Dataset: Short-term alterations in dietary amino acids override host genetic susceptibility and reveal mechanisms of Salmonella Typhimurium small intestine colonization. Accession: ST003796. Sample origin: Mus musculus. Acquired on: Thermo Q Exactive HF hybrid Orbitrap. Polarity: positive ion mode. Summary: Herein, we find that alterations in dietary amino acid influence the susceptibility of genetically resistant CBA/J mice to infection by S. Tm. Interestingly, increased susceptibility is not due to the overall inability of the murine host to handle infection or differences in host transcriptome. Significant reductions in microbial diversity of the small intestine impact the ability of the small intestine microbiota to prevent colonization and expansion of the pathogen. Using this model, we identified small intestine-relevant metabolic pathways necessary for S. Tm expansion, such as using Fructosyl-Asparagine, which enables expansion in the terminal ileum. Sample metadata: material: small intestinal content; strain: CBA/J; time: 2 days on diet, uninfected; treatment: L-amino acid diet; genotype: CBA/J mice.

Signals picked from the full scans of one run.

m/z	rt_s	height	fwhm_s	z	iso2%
130.1590	93	9.6e6	3	-	-
521.3431	94	5.7e6	4	-	-
515.3150	94	3.7e7	4	1	5
498.2881	94	6.5e6	4	1	4
100.0758	94	5.3e6	7	1	-
513.2992	95	4.8e6	4	1	-
517.3306	96	7.8e7	6	-	-
500.3039	96	3.1e7	6	1	5
999.6004	96	4.3e6	5	1	-
518.3340	96	2.3e7	6	1	3
482.2934	96	1.5e7	6	1	-
464.2829	97	2.1e7	6	1	4
496.2727	98	7.9e6	6	-	-
514.2834	98	5.3e6	6	-	-
531.3098	98	2.4e7	7	1	5
228.1231	99	3.4e7	4	1	1
247.1080	99	4.4e6	1	-	-
247.1080	102	6.2e6	5	-	-
577.3732	106	6.7e6	5	1	8
594.3998	106	3.9e6	5	1	-
347.2980	108	2.2e8	4	1	2
598.4310	108	3.8e6	3	1	7
130.1590	109	4.4e6	4	1	-
97.0398	110	4.0e6	3	1	-
482.3474	111	3.9e6	5	-	-
229.0974	111	8.1e6	4	1	5
247.1079	111	5.8e7	5	1	5
493.2084	111	2.4e7	4	1	8
515.1906	111	4.3e6	4	1	10
123.0552	112	7.9e6	1	-	-
123.0551	114	2.2e7	1	-	-
123.0552	115	3.7e7	1	1	-
195.1228	115	1.1e7	7	1	-
123.0551	116	4.0e7	2	1	-
123.0552	117	3.8e7	3	-	-
550.3407	122	4.4e6	15	-	-
515.3151	126	1.6e7	16	1	3
522.3555	127	2.7e7	14	1	-
524.3710	130	6.6e7	13	1	5
521.3431	131	4.8e6	13	-	-
220.1180	132	6.4e6	6	1	-
520.3398	132	1.6e7	13	-	-
498.3458	132	5.5e6	12	-	-
510.3556	132	5.1e6	13	-	-
496.3397	133	1.3e8	12	-	-
497.3431	135	3.6e7	12	-	-
139.0502	140	8.6e6	1	-	-
482.3240	141	1.6e7	13	1	-
497.2761	141	3.9e6	14	-	-
139.0502	142	2.1e7	2	-	-
139.0502	144	2.7e7	3	1	-
496.2729	144	1.3e7	15	-	-
517.3306	144	9.5e7	18	1	-
500.3038	145	3.5e7	20	1	4
483.2969	145	5.4e6	19	-	-
999.6003	145	5.2e6	17	1	-
519.3264	145	3.7e6	19	1	-
464.2830	146	2.9e7	19	-	-
482.2936	146	2.0e7	19	-	-
514.2834	146	9.5e6	14	1	-
531.3098	146	5.7e7	33	1	4
519.3368	146	4.1e6	18	-	-
465.2863	148	8.5e6	20	1	-
500.2491	149	5.4e7	9	1	-
503.3148	155	4.8e6	14	-	-
252.1090	164	6.3e6	1	-	-
246.1700	165	3.7e6	9	-	-
252.1090	165	1.5e7	2	-	-
136.0619	167	3.7e6	2	-	-
486.2334	167	2.5e7	10	1	4
74.0964	167	5.6e6	2	1	-
252.1091	169	3.1e7	3	-	-
74.0964	170	6.1e6	4	-	-
136.0619	170	5.3e6	4	1	-
252.1091	170	3.1e7	2	1	-
136.0618	172	4.5e6	4	-	-
74.0964	172	5.3e6	1	-	-
493.2809	173	6.7e6	11	1	-
74.0964	173	5.3e6	1	-	-
74.0964	173	5.0e6	4	-	-
1048.6168	186	4.3e6	17	-	-
480.2779	187	5.8e7	38	1	4
498.2884	187	4.1e7	20	1	-
137.0459	187	4.5e6	2	-	-
533.3254	187	3.8e8	20	1	5
1031.5903	187	4.0e7	17	1	21
137.0459	188	6.5e6	2	-	-
137.0459	190	8.4e6	2	-	-
232.1544	193	8.7e6	7	-	-
514.2834	194	4.5e6	19	-	-
245.1860	194	4.3e6	6	-	-
245.1861	198	5.7e6	7	1	-
114.0662	198	6.2e6	1	-	-
114.0662	200	1.2e7	1	-	-
114.0661	201	2.2e7	2	-	-
268.1040	202	7.1e6	5	-	-
268.1040	203	7.4e6	3	1	-
114.0661	204	2.3e7	4	1	2
529.2944	204	6.7e6	15	-	-
114.0661	206	1.7e7	1	-	-
